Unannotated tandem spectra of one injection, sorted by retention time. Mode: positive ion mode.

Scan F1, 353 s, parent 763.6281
184.0727(34) / 577.5152(138) / 578.5212(999) / 622.4865(46) / 622.5461(31) / 704.5790(29) / 705.5794(154).

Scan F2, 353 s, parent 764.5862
184.0737(181) / 579.5233(33) / 706.5348(999) / 764.5873(146).

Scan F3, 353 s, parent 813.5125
184.0715(47) / 385.2766(44) / 386.2762(68) / 626.5140(52) / 627.5311(158) / 628.5350(701) / 672.5038(999) / 672.5654(37) / 706.5253(50) / 706.5448(41).

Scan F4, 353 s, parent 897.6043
184.0733(180) / 703.5705(999) / 897.6007(184).

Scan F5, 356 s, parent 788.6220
184.0742(46) / 603.5334(650) / 647.5016(999) / 728.5152(35) / 788.6157(85).

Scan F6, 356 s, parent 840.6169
184.0744(56) / 653.5438(50) / 654.5488(62) / 655.5532(244) / 697.5177(60) / 698.5193(128) / 699.5222(999) / 782.5663(333).

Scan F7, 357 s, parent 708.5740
124.9996(28) / 184.0739(999) / 185.0766(322) / 186.0778(154) / 706.2737(33).

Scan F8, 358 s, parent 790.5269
184.0734(47) / 603.5315(147) / 604.5362(250) / 605.5396(999) / 649.5068(70).

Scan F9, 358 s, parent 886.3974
395.2366(67) / 459.2068(49) / 633.2134(91) / 673.2446(77) / 751.2896(169) / 791.3215(114) / 869.3657(999) / 871.2983(98) / 871.5264(68) / 886.3925(81).

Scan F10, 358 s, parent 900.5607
184.0734(101) / 459.2096(63) / 555.1691(64) / 633.2120(167) / 673.2395(185) / 706.5341(999) / 751.2915(231) / 791.3190(205) / 869.3652(459) / 900.5643(309).

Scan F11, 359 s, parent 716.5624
184.0737(203) / 236.2372(24) / 264.2684(51) / 518.4921(103) / 520.5098(14) / 536.4995(98) / 554.5095(15) / 575.4924(65) / 698.5558(287) / 716.5544(999).

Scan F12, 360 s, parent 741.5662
123.1169(20) / 184.0731(278) / 185.0803(31) / 547.5106(383) / 600.5009(298) / 600.5500(26) / 724.4860(20) / 732.5571(56) / 733.5575(127) / 741.5580(999).

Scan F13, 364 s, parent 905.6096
341.3046(39) / 342.3094(29) / 627.5331(195) / 628.5369(999) / 888.5599(215).

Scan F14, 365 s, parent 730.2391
125.0006(27) / 184.0731(999) / 711.5603(28).

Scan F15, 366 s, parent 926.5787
184.0733(111) / 732.5508(999) / 926.5791(263).

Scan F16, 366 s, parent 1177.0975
369.3503(999) / 386.3784(39) / 387.3601(25) / 404.3866(972) / 732.5461(29) / 790.7407(439).

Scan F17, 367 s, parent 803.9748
184.0746(668) / 369.3506(221) / 603.5321(425) / 603.5477(353) / 604.5366(999) / 605.5317(253) / 732.5516(347) / 732.5829(190) / 733.5380(234) / 745.5515(236).

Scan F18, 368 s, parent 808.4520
125.0010(30) / 184.0739(999) / 185.0768(254) / 186.0781(90) / 805.9772(34).

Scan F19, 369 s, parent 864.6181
184.0740(97) / 679.5634(216) / 723.5324(25) / 806.5660(999).

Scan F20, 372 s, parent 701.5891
252.2683(25) / 264.2686(260) / 265.2722(201) / 282.2797(27) / 503.5015(111) / 520.5098(77) / 521.5108(376) / 539.5182(50) / 682.5570(24) / 683.5621(999).

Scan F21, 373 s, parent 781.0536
146.9822(125) / 184.0738(153) / 575.5037(276) / 597.4847(886) / 721.4750(999) / 722.5628(130) / 758.5641(124) / 759.5719(184) / 760.5715(187) / 761.5751(78).

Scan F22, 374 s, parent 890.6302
184.0730(83) / 705.5767(185) / 832.5802(999) / 890.6292(134).

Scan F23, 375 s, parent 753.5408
184.0684(35) / 264.2658(43) / 486.4293(81) / 559.5193(999) / 580.5219(60) / 612.5074(222) / 655.4409(52) / 694.5027(74) / 732.5493(37) / 753.5497(250).

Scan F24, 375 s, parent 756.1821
184.0730(999) / 185.0797(82) / 561.5270(480) / 572.4888(87) / 731.6116(164) / 731.6249(98) / 733.5444(66) / 733.5865(66) / 734.5530(230) / 753.5827(399).

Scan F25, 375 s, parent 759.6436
86.0982(35) / 125.0010(81) / 184.0739(999) / 184.9628(21) / 185.0767(423) / 496.3395(20) / 497.3431(31) / 576.5069(20) / 757.1321(150).

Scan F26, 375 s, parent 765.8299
623.5015(123) / 624.5043(999).

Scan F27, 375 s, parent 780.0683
184.0726(625) / 185.0756(57) / 597.4835(91) / 624.5059(231) / 720.5518(45) / 721.4889(49) / 721.5570(353) / 758.5688(686) / 759.5670(999) / 760.5751(282).

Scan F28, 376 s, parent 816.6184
184.0735(135) / 758.5655(999) / 816.6173(144).

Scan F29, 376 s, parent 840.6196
184.0732(126) / 655.5533(77) / 699.5319(32) / 782.5665(999) / 840.6152(170).

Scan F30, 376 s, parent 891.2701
59.0632(57) / 184.0743(88) / 613.5504(43) / 705.5818(535) / 706.5788(109) / 706.6107(73) / 832.5589(219) / 832.5837(349) / 833.5872(89) / 891.2736(999).

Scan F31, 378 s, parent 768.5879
184.0733(802) / 574.5343(155) / 585.4819(292) / 599.5028(433) / 625.5080(404) / 626.5135(349) / 627.5176(999) / 709.4726(356) / 750.5768(172) / 759.5701(199).

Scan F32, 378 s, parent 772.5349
336.2894(78) / 339.2888(455) / 385.2728(195) / 388.2592(95) / 434.2656(33) / 506.2838(25) / 508.2846(20) / 587.5345(50) / 631.5038(65) / 772.5341(999).

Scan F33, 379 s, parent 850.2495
281.0524(75) / 297.0884(92) / 341.0192(106) / 355.0686(414) / 371.1010(381) / 429.0870(175) / 445.1193(191) / 792.5742(66) / 815.2171(74) / 850.2476(999).

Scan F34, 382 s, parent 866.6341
184.0736(109) / 681.5721(27) / 808.5825(999) / 866.6329(190).

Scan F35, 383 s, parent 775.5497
184.0730(76) / 387.2891(100) / 388.2556(42) / 388.2883(159) / 576.5016(42) / 590.5565(174) / 634.5250(104) / 717.5554(136) / 747.5763(37) / 775.5459(999).

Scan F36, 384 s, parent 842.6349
184.0735(120) / 784.5818(999) / 842.6337(166).

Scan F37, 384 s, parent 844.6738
184.0728(103) / 185.0752(21) / 764.6367(23) / 785.5858(130) / 786.5884(999).

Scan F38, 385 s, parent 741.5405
313.2727(68) / 314.2759(57) / 599.5011(104) / 600.5048(999) / 682.4835(59).

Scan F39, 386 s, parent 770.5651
313.2716(54) / 573.4883(53) / 579.5333(126) / 580.5375(190) / 581.5391(999) / 601.5164(125) / 627.5282(65) / 629.5336(57) / 753.5457(76) / 770.5629(984).

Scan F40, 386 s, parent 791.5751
184.0727(22) / 605.5483(160) / 606.5510(999) / 649.5156(35) / 650.5193(312).

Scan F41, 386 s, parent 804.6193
184.0735(147) / 746.5667(999) / 804.6120(268).

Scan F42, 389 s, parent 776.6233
184.0733(155) / 591.5321(221) / 635.5363(59) / 718.5709(999) / 776.6166(134).

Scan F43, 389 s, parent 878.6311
184.0732(111) / 578.5170(25) / 605.5415(48) / 606.5468(141) / 693.5823(110) / 791.4968(28) / 819.5904(22) / 820.5791(999) / 861.4133(67) / 878.6258(297).

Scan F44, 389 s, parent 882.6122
577.5153(27) / 579.5244(59) / 601.5324(21) / 605.5480(999) / 697.5101(38) / 697.5549(29) / 824.6112(110) / 864.5845(38) / 865.5768(107).

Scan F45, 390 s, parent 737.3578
86.0972(25) / 124.9994(46) / 184.0727(999) / 185.0756(298) / 186.0763(153) / 339.2872(27) / 340.2919(27) / 361.2684(43) / 734.5612(95) / 735.2111(22).

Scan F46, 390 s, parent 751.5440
184.0728(700) / 185.0756(123) / 387.2751(59) / 530.5232(94) / 548.5242(44) / 579.5320(999) / 610.5158(311) / 722.0416(50) / 734.5822(202) / 742.5406(61).

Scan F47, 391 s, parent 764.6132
164.0081(80) / 184.0723(151) / 579.5342(568) / 591.5293(31) / 601.5170(112) / 623.5015(476) / 706.5208(34) / 721.4742(180) / 747.6033(31) / 764.6085(999).

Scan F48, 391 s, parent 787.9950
184.0730(864) / 185.0797(200) / 186.0748(283) / 579.5399(652) / 590.5509(180) / 603.5342(999) / 608.5663(229) / 627.5150(204) / 627.5344(290) / 756.5350(204).

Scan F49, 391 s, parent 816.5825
184.0727(134) / 550.3348(7) / 631.5622(373) / 675.5316(207) / 756.5475(46) / 758.5667(10) / 816.5790(999).

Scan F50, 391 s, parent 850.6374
184.0738(109) / 577.5087(43) / 665.5368(35) / 753.5547(24) / 792.5865(999) / 850.6302(199).

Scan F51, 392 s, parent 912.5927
184.0726(109) / 609.5259(44) / 668.4757(66) / 718.5726(999) / 766.4525(39) / 790.5709(29) / 852.4830(30) / 852.5146(33) / 878.5822(30) / 912.5984(361).

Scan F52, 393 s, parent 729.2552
184.0721(86) / 264.2730(66) / 282.2792(160) / 300.3001(110) / 390.2728(54) / 548.5358(782) / 549.5431(128) / 566.5249(162) / 566.5569(999) / 567.5518(97).

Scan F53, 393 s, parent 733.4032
86.0978(21) / 124.9998(41) / 184.0736(999) / 185.0766(210) / 186.0774(45) / 714.5997(27).

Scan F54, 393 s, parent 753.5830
184.0711(7) / 478.3278(21) / 551.5115(11) / 570.5199(139) / 601.5160(41) / 694.5086(265) / 734.5652(14) / 735.5933(14) / 751.1593(10) / 753.5823(999).

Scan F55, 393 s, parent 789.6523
184.0735(227) / 603.5330(104) / 604.5350(984) / 605.5499(47) / 731.6021(999) / 789.6428(101).

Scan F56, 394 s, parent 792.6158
184.0733(204) / 605.5472(83) / 606.5505(125) / 607.5541(514) / 651.5316(289) / 734.5648(999).

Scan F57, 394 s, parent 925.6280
184.0727(190) / 713.5904(30) / 731.6006(999) / 925.6260(143).

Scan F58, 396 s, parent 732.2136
125.0007(35) / 184.0741(999) / 713.5962(28).

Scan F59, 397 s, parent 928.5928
184.0736(107) / 734.5635(999) / 765.4435(22) / 928.5920(272).

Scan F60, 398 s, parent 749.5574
266.2830(33) / 364.2600(409) / 365.2639(288) / 385.2728(812) / 386.2764(999) / 508.2774(37) / 509.2843(62) / 607.5071(39) / 608.5084(419) / 731.5168(51).

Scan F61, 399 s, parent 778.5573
184.0737(227) / 387.2782(53) / 388.2837(53) / 579.5234(40) / 593.5405(42) / 637.5164(721) / 760.5816(893) / 761.5856(915) / 762.5859(250) / 778.5472(999).

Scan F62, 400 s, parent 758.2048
125.0002(30) / 184.0730(999).

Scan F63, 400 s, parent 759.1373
86.0961(21) / 125.0024(61) / 184.0731(999) / 185.0759(128) / 681.5316(33) / 756.5533(23).

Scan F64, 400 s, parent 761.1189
86.0983(54) / 125.0006(125) / 166.0632(22) / 184.0736(999) / 184.8501(28) / 184.9629(54) / 185.0724(44) / 496.3376(42) / 577.5176(20) / 758.1422(79).

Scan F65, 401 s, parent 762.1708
86.0982(34) / 125.0006(74) / 184.0737(999) / 185.0767(299) / 759.1427(49).

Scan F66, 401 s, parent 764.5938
184.0731(149) / 185.0760(71) / 186.0764(66) / 187.0804(16) / 764.5924(999).

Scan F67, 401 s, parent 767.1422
184.0727(36) / 341.3050(65) / 451.2943(28) / 577.5141(74) / 625.5178(999) / 626.5070(21) / 626.5261(54) / 626.5397(50).

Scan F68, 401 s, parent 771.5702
184.0725(383) / 185.0764(40) / 577.5145(31) / 599.4980(107) / 723.4914(135) / 760.5800(999) / 761.5809(96) / 762.5864(110) / 763.5882(88) / 764.6037(30).

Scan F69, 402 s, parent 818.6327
184.0733(149) / 760.5806(999) / 818.6264(178).

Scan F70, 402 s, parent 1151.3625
184.0731(61) / 599.4949(31) / 723.4966(78) / 760.5818(959) / 761.5903(43) / 774.6136(21) / 782.5651(999) / 783.5731(30) / 1151.3586(289).

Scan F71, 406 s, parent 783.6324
184.0733(280) / 578.5190(25) / 599.4973(11) / 600.5007(64) / 723.4906(12) / 724.4894(117) / 760.5850(14) / 761.5843(25) / 762.5883(21) / 783.6272(999).

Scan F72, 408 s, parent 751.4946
361.2738(999) / 362.2770(960) / 387.2884(130) / 388.2917(180) / 390.2757(666) / 391.2804(556) / 485.2848(104) / 609.5182(99) / 610.5250(733) / 733.5279(88).

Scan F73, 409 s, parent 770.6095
184.0740(54) / 262.2530(192) / 560.5385(70) / 572.5372(361) / 574.5503(45) / 590.5485(423) / 608.5609(42) / 629.5381(247) / 752.5996(999) / 770.6023(614).

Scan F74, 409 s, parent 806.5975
184.0732(285) / 607.5527(30) / 621.5703(38) / 665.5399(33) / 748.5823(766) / 788.6403(21) / 803.9985(32) / 806.5953(999).

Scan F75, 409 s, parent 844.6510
184.0738(113) / 786.5963(999) / 844.6514(151).

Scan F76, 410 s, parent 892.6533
184.0755(127) / 588.5457(187) / 589.5368(216) / 589.5580(101) / 707.5892(768) / 794.6801(268) / 808.5575(124) / 834.5977(999) / 856.5902(163) / 874.6201(171).

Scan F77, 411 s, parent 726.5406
265.2525(55) / 290.2838(59) / 337.2733(444) / 339.2881(999) / 388.2597(928) / 390.2759(250) / 462.2964(222) / 585.5208(747) / 708.5288(105) / 726.5372(679).

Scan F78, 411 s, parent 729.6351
264.2685(250) / 265.2718(192) / 340.2913(46) / 341.2949(39) / 531.5307(158) / 548.5378(104) / 549.5412(488) / 567.5505(70) / 588.5315(36) / 711.5917(999).

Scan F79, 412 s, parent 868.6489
184.0730(108) / 683.5934(100) / 810.5958(999) / 868.6422(195).

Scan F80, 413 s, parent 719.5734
184.0738(34) / 577.5158(139) / 578.5189(999).

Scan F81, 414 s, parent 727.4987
337.2731(221) / 338.2770(212) / 339.2893(999) / 340.2930(952) / 388.2608(527) / 389.2639(476) / 390.2752(125) / 391.2793(103) / 463.2971(106) / 586.5243(714).

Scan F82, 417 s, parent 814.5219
184.0723(512) / 185.0744(120) / 186.0739(49) / 629.5493(210) / 673.5188(150) / 756.6111(65) / 771.4812(86) / 774.6054(42) / 779.6240(96) / 814.5336(999).

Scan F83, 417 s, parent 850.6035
184.0722(799) / 576.4957(107) / 577.5055(392) / 579.5342(143) / 651.5199(999) / 651.5530(279) / 651.5710(114) / 768.5699(515) / 792.5335(143) / 792.5690(830).

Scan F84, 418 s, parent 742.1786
184.0700(581) / 264.2730(310) / 265.2697(543) / 282.2794(160) / 549.5424(446) / 561.5427(999) / 579.5722(229) / 683.5038(187) / 720.5680(575) / 725.4849(513).

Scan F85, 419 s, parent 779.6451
184.0731(206) / 185.0767(34) / 591.5250(27) / 592.5654(28) / 637.5610(67) / 638.5557(999) / 719.3019(28) / 720.5571(24) / 720.5864(82) / 721.5885(938).

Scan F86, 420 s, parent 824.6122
120.0214(27) / 184.0731(101) / 590.5596(30) / 626.5701(51) / 644.5875(79) / 662.6225(32) / 681.5745(30) / 764.4791(61) / 806.6361(223) / 824.6050(999).

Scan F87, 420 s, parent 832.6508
184.0733(122) / 774.5963(999) / 832.6499(182).

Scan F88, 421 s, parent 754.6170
250.2525(24) / 262.2516(300) / 280.2626(33) / 550.5538(28) / 556.5402(148) / 574.5520(458) / 592.5614(64) / 613.5450(32) / 736.6046(999) / 754.6106(544).

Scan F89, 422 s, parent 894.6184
632.6370(25) / 634.6359(43) / 650.6281(24) / 651.6411(24) / 652.6475(79) / 709.6035(999) / 814.6953(49) / 836.6154(117) / 894.6181(488).

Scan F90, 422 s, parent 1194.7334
937.1042(63) / 993.6458(68) / 1087.3381(67) / 1120.3550(310) / 1120.6877(113) / 1173.2578(88) / 1177.7062(92) / 1183.3794(999) / 1183.7190(286) / 1189.0559(99).

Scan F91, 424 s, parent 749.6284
184.0735(100) / 185.0766(40) / 186.0781(29) / 313.2744(640) / 314.2776(497) / 551.5026(226) / 552.5056(999) / 569.5119(54) / 570.5151(235) / 732.5703(45).

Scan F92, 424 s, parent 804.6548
184.0742(136) / 746.6040(999) / 804.6542(127).

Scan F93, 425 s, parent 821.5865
184.0737(409) / 185.0771(56) / 634.5818(22) / 635.5924(20) / 636.5871(67) / 680.5684(70) / 762.5966(112) / 763.6008(999).

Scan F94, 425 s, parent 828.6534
184.0741(127) / 770.6029(999) / 828.6567(152).

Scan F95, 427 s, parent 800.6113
184.0725(166) / 638.6017(5) / 724.5941(10) / 740.4790(165) / 741.4633(10) / 741.4890(8) / 800.6092(999).

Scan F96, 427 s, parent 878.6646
184.0730(116) / 575.5303(21) / 618.6204(26) / 780.6629(122) / 798.6555(34) / 820.6155(999) / 878.6666(198).

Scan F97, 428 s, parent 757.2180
245.2343(74) / 264.2719(134) / 305.2799(103) / 490.3224(169) / 558.5540(167) / 576.5650(809) / 587.5401(724) / 588.5347(76) / 594.5795(999) / 738.6369(85).

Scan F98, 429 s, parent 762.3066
125.0002(27) / 184.0734(999) / 185.0765(61) / 186.0773(27) / 760.1497(31).

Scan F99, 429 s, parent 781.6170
146.9793(5) / 596.6374(7) / 598.5495(126) / 601.5931(6) / 722.5393(229) / 763.5949(8) / 763.6172(14) / 763.6423(5) / 781.6144(999).

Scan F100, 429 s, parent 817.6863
184.0730(212) / 632.5617(26) / 759.6324(999) / 817.6795(138).

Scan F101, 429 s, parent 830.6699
184.0729(119) / 645.5773(20) / 772.6148(999) / 830.6692(210).

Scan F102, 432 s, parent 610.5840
59.0635(233) / 264.2688(87) / 312.2617(34) / 338.2783(38) / 534.5195(49) / 574.5497(38) / 575.4928(80) / 592.5632(113) / 593.5095(30) / 610.5850(999).

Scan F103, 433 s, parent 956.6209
184.0737(105) / 603.5308(26) / 762.5964(999) / 956.6224(273).

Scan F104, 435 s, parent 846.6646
184.0753(119) / 788.6115(999) / 846.6616(137).

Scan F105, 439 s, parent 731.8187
339.2881(409) / 340.2919(824) / 341.2951(762) / 342.2976(355) / 390.2754(171) / 391.2783(400) / 392.2819(405) / 393.2844(186) / 589.5453(143) / 590.5507(999).

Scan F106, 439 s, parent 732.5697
340.2895(111) / 341.2947(135) / 342.2980(103) / 391.2800(50) / 392.2807(62) / 393.2846(52) / 589.5445(50) / 590.5521(55) / 591.5562(262) / 732.5630(999).

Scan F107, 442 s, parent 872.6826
184.0739(114) / 687.6171(47) / 814.6277(999) / 872.6799(263).

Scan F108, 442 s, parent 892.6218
264.2682(85) / 589.5513(261) / 614.6227(85) / 632.6333(195) / 707.5948(88) / 794.6807(750) / 808.5889(79) / 812.6962(158) / 856.5977(45) / 892.6233(999).

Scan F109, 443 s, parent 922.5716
184.0750(70) / 195.0367(109) / 339.2915(77) / 390.2766(84) / 444.3150(51) / 587.5504(47) / 728.5525(450) / 737.6263(53) / 864.6428(999) / 869.7206(47).

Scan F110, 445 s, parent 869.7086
184.0722(194) / 253.0860(21) / 684.6003(175) / 793.6547(21) / 811.6645(999) / 869.7138(204).

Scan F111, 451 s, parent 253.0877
59.0636(386) / 88.9404(37) / 114.9518(59) / 116.9687(768) / 134.9805(101) / 152.9884(66) / 159.0170(33) / 195.0362(999) / 253.0877(128).

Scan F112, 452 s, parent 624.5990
59.0642(153) / 264.2619(67) / 264.2761(67) / 327.2549(81) / 353.2678(657) / 379.2841(149) / 547.4605(211) / 547.4785(138) / 606.5756(118) / 624.6014(999).

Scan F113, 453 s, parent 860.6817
184.0732(152) / 802.6273(999) / 860.6809(234).

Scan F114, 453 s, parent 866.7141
59.0640(47) / 184.0735(50) / 262.2525(15) / 264.2684(33) / 610.5870(49) / 628.5991(185) / 646.6078(28) / 790.6496(393) / 808.6597(103) / 866.7068(999).

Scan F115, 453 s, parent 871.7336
184.0734(162) / 686.6101(123) / 813.6779(999) / 871.7242(226).

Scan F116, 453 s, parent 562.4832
517.4565(999) / 517.4871(128) / 527.4379(28) / 545.4350(99) / 545.4703(56) / 562.4840(29).

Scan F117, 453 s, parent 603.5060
59.0602(101) / 123.1217(254) / 262.2521(238) / 263.2560(212) / 464.4365(212) / 517.4589(223) / 530.4767(226) / 530.4938(904) / 530.5112(301) / 603.5041(999).

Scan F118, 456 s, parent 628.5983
262.2520(235) / 264.2697(192) / 266.9973(27) / 280.2627(31) / 282.2799(33) / 339.2921(28) / 371.1010(36) / 598.5935(54) / 610.5900(100) / 628.5956(999).

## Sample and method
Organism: Mus musculus
Sample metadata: genotype: db/db diabetic; material: Sciatic Nerve; health: diabetic; method: positive ion mode
Title: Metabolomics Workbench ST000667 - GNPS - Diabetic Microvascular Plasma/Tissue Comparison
